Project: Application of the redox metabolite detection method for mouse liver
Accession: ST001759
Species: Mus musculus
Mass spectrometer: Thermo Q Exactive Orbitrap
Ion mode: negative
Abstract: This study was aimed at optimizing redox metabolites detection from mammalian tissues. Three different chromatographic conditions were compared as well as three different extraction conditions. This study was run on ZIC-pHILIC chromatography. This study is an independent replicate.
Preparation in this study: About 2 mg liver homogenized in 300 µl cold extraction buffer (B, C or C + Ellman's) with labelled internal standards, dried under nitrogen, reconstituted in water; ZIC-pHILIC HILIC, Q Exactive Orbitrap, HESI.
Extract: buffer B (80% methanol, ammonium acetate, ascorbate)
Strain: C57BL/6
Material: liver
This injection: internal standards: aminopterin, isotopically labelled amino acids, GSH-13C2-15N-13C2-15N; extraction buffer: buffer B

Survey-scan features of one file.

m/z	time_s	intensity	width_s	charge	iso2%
188.057	581	2.3e5	6	-	-
367.106	581	2.3e5	3	-	-
114.020	581	2.2e5	6	-	-
131.036	581	1.9e5	6	-	-
153.997	581	1.8e5	15	-	-
126.003	581	1.6e5	5	-	-
74.025	581	1.5e5	17	-	-
146.046	582	5.2e6	15	1	-
168.028	582	3.4e5	12	1	-
96.970	584	4.1e5	6	-	-
104.035	584	2.0e5	15	-	-
214.049	585	1.2e6	14	1	-
78.959	587	2.2e5	5	-	-
132.030	588	2.0e6	11	1	-
89.024	588	7.4e5	5	-	-
558.066	588	6.5e5	14	1	-
91.022	588	5.6e5	17	-	-
137.041	588	2.0e5	11	-	-
156.030	588	1.6e5	12	-	-
185.009	588	1.5e5	6	-	-
124.007	590	2.0e6	6	-	-
286.060	590	1.1e6	3	1	4
135.971	590	7.9e5	14	-	-
175.025	590	6.2e5	6	1	-
340.125	590	5.2e5	3	-	-
323.079	590	4.8e5	3	-	-
346.056	590	3.7e5	20	1	-
186.005	590	2.6e5	5	-	-
188.057	590	2.0e5	6	-	-
114.020	590	1.8e5	6	-	-
96.970	591	7.7e5	14	-	-
182.059	591	6.5e5	15	-	-
244.059	591	4.7e5	14	-	-
78.959	591	4.0e5	5	-	-
89.024	593	7.3e5	8	-	-
248.984	593	2.6e5	15	-	-
339.076	593	1.5e5	10	1	-
354.073	594	1.8e5	11	-	-
171.007	596	2.2e7	13	1	1
343.021	596	5.9e6	9	1	3
